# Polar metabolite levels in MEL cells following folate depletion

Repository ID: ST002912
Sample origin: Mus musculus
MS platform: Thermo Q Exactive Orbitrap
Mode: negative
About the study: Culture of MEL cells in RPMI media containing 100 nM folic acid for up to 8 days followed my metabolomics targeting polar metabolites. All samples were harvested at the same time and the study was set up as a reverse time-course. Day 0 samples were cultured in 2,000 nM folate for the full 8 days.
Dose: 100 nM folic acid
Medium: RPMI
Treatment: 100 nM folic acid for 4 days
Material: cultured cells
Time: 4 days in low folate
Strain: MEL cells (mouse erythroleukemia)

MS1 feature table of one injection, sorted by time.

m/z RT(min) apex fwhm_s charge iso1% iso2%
301.532 12.49 1.7e5 16 - - -
525.929 12.49 1.6e5 16 1 20 -
264.976 12.49 1.5e5 14 - - -
537.936 12.49 1.1e5 14 - - -
259.459 12.49 6.0e4 14 - - -
297.154 12.49 5.9e4 220 - - -
107.934 12.49 5.5e4 44 - - -
261.474 12.49 5.5e4 14 - - -
541.906 12.49 5.4e4 12 - - -
250.987 12.49 4.5e4 26 - - -
504.449 12.49 4.1e4 11 - - -
118.999 12.49 3.6e4 38 - - -
601.926 12.49 3.5e4 9 - - -
523.945 12.49 2.9e4 12 - - -
144.031 12.49 2.7e4 23 - - -
187.098 12.53 4.0e4 33 - - -
154.088 12.53 3.5e4 121 - - -
312.173 12.53 3.0e4 174 - - -
137.941 12.53 2.7e4 14 - - -
90.972 12.57 4.7e5 9 - - -
450.950 12.57 1.6e5 28 - - -
322.046 12.57 7.3e4 19 - - -
399.012 12.57 6.8e4 19 - - -
168.013 12.57 4.8e4 99 - - -
449.954 12.57 3.8e4 21 - - -
547.911 12.57 2.9e4 9 - - -
101.025 12.61 4.4e5 16 - - -
125.900 12.61 7.6e4 9 - - -
319.032 12.61 6.1e4 23 - - -
522.942 12.61 4.9e4 32 - - -
260.968 12.61 4.2e4 31 - - -
157.051 12.61 3.0e4 202 - - -
500.973 12.63 6.2e4 32 1 20 -
116.960 12.65 1.8e5 122 - - -
191.032 12.65 1.1e5 14 - - -
115.040 12.65 7.8e4 530 - - -
131.083 12.65 4.4e4 19 - - -
164.984 12.65 3.6e4 84 - - -
177.041 12.65 3.0e4 9 - - -
277.145 12.65 2.8e4 12 - - -
308.073 12.65 2.5e4 9 - - -
117.020 12.69 4.2e5 127 - - -
110.025 12.69 3.0e5 58 - - -
154.999 12.69 7.0e4 54 - - -
154.015 12.69 4.5e4 387 - - -
402.274 12.69 4.4e4 23 - - -
138.988 12.69 4.1e4 226 - - -
126.056 12.69 2.9e4 9 - - -
328.060 12.69 2.7e4 19 - - -
118.952 12.69 2.6e4 53 - - -
410.915 12.73 3.0e5 21 1 17 15
247.010 12.73 2.9e5 16 1 10 -
189.005 12.73 1.3e5 14 - - -
78.959 12.73 1.1e5 12 - - -
410.928 12.73 9.2e4 26 - - -
429.022 12.73 5.8e4 14 - - -
422.089 12.73 5.4e4 12 - - -
385.064 12.73 4.3e4 54 - - -
152.535 12.73 2.9e4 14 - - -
432.910 12.73 2.8e4 16 - - -
147.067 12.73 2.7e4 12 - - -
312.951 12.73 2.6e4 16 - - -
308.979 12.76 1.2e5 36 - - -
339.201 12.76 5.3e4 295 - - -
132.868 12.76 5.1e4 23 - - -
390.950 12.76 4.5e4 26 - - -
426.893 12.76 3.5e4 14 - - -
72.993 12.76 3.5e4 39 - - -
132.031 12.76 2.9e4 83 - - -
175.062 12.76 2.8e4 70 - - -
320.897 12.76 2.7e4 28 - - -
450.873 12.76 2.5e4 14 - - -
90.972 12.80 4.6e5 14 - - -
211.002 12.80 1.5e5 30 - - -
389.950 12.80 9.9e4 21 - - -
125.900 12.80 8.0e4 32 - - -
252.054 12.80 3.3e4 12 - - -
134.865 12.80 3.1e4 21 - - -
432.939 12.80 2.9e4 12 - - -
193.969 12.80 2.8e4 14 - - -
101.025 12.84 4.8e5 12 1 5 -
349.043 12.84 4.1e5 14 1 14 -
85.030 12.84 4.0e5 21 - - -
87.009 12.84 2.5e5 16 - - -
276.984 12.84 1.5e5 14 - - -
154.966 12.84 7.2e4 16 - - -
295.997 12.84 4.2e4 22 - - -
336.900 12.84 3.7e4 30 - - -
275.987 12.84 3.5e4 12 - - -
131.024 12.84 2.9e4 14 - - -
383.048 12.84 2.9e4 61 - - -
184.968 12.84 2.6e4 23 - - -
338.050 12.88 1.9e5 16 - - -
229.012 12.88 1.0e5 35 - - -
354.962 12.88 7.5e4 19 - - -
73.030 12.88 5.5e4 32 - - -
219.052 12.88 4.1e4 25 - - -
159.114 12.88 3.7e4 19 - - -
197.987 12.92 2.2e5 19 - - -
367.053 12.92 2.1e5 61 1 17 -
171.067 12.92 6.1e4 292 - - -
210.973 12.92 4.6e4 122 - - -
288.950 12.92 4.5e4 91 - - -
197.959 12.92 4.4e4 47 - - -
153.986 12.92 3.5e4 31 - - -
351.058 12.96 9.2e4 30 - - -
326.044 12.96 4.5e4 11 - - -
174.948 12.96 4.5e4 64 - - -
175.019 12.96 3.4e4 16 - - -
525.988 12.96 2.5e4 12 - - -
356.977 13.00 6.9e4 54 - - -
336.328 13.00 3.8e4 101 - - -
93.035 13.00 3.1e4 320 - - -
390.117 13.00 2.7e4 14 - - -
90.972 13.04 5.4e5 10 - - -
546.954 13.04 2.6e5 16 1 21 15
313.005 13.04 2.4e5 64 - - -
524.984 13.04 2.3e5 15 - - -
78.959 13.04 1.9e5 12 - - -
191.011 13.04 9.8e4 17 - - -
278.999 13.04 8.7e4 51 - - -
312.009 13.04 7.3e4 63 - - -
170.997 13.04 6.2e4 173 - - -
94.978 13.04 3.3e4 49 - - -
164.036 13.04 2.6e4 160 - - -
191.032 13.06 4.3e4 20 - - -
261.988 13.06 3.3e4 11 - - -
155.072 13.06 2.6e4 139 - - -
134.961 13.06 2.5e4 276 - - -
249.026 13.06 2.4e4 21 - - -
87.009 13.09 2.3e5 106 - - -
176.936 13.09 5.4e4 52 - - -
370.022 13.09 4.4e4 16 - - -
231.490 13.09 3.2e4 13 - - -
159.067 13.09 2.8e4 259 - - -
572.484 13.09 2.5e4 7 - - -
625.961 13.09 2.5e4 16 - - -
126.056 13.09 2.4e4 17 - - -
272.472 13.11 2.9e5 16 2 40 -
559.933 13.11 2.1e5 17 1 14 -
289.011 13.11 8.5e4 15 - - -
544.455 13.11 7.3e4 12 1 41 -
551.944 13.11 6.2e4 15 2 33 -
134.048 13.11 6.1e4 28 - - -
296.883 13.11 5.4e4 59 - - -
561.492 13.11 4.9e4 11 - - -
143.035 13.11 4.6e4 389 - - -
599.913 13.11 3.9e4 9 - - -
562.934 13.11 3.7e4 16 2 64 -
573.926 13.11 3.7e4 10 - - -
244.047 13.11 3.5e4 15 - - -
152.535 13.11 2.9e4 12 - - -
376.101 13.11 2.7e4 10 - - -
76.992 13.11 2.6e4 52 - - -
565.936 13.14 2.3e5 17 1 31 17
532.969 13.14 2.3e5 10 2 33 -
78.959 13.14 2.0e5 12 - - -
362.052 13.14 1.9e5 16 - - -
220.505 13.14 1.3e5 16 - - -
581.914 13.14 9.1e4 17 - - -
554.947 13.14 6.6e4 13 2 48 -
587.918 13.14 5.7e4 21 - - -
601.012 13.14 4.4e4 17 - - -
603.895 13.14 3.2e4 13 - - -
248.974 13.14 3.1e4 39 - - -
279.462 13.14 3.0e4 17 - - -
260.489 13.14 2.9e4 11 - - -
290.447 13.14 2.5e4 9 - - -
323.030 13.14 2.5e4 20 - - -
116.983 13.16 3.3e5 23 - - -
463.988 13.16 7.4e4 17 1 24 28
540.958 13.16 2.8e4 10 - - -
191.108 13.16 2.7e4 18 - - -
170.083 13.16 2.5e4 124 - - -
136.965 13.19 4.2e4 12 - - -
641.933 13.19 3.8e4 16 - - -
323.063 13.19 2.9e4 13 - - -
166.015 13.19 2.8e4 92 - - -
154.976 13.19 2.5e4 30 - - -
386.930 13.21 5.1e4 13 - - -
158.994 13.21 3.7e4 33 - - -
295.998 13.21 2.9e4 16 - - -
125.900 13.24 5.6e4 12 - - -
191.012 13.24 5.0e4 15 - - -
498.511 13.24 3.3e4 12 - - -
220.179 13.24 3.2e4 178 - - -
408.900 13.24 3.1e4 13 - - -
475.050 13.26 1.0e5 15 1 25 -
361.043 13.26 5.2e4 15 - - -
497.032 13.29 3.1e4 12 - - -
240.054 13.29 2.5e4 10 - - -
349.043 13.31 4.5e5 16 1 15 -
136.965 13.31 1.9e5 6 - - -
237.872 13.31 3.3e4 22 - - -
174.017 13.34 3.4e5 112 - - -
497.974 13.34 5.3e4 15 - - -
242.962 13.34 3.3e4 193 - - -
163.062 13.34 3.1e4 167 - - -
234.873 13.34 3.0e4 18 - - -
519.943 13.34 2.9e4 14 - - -
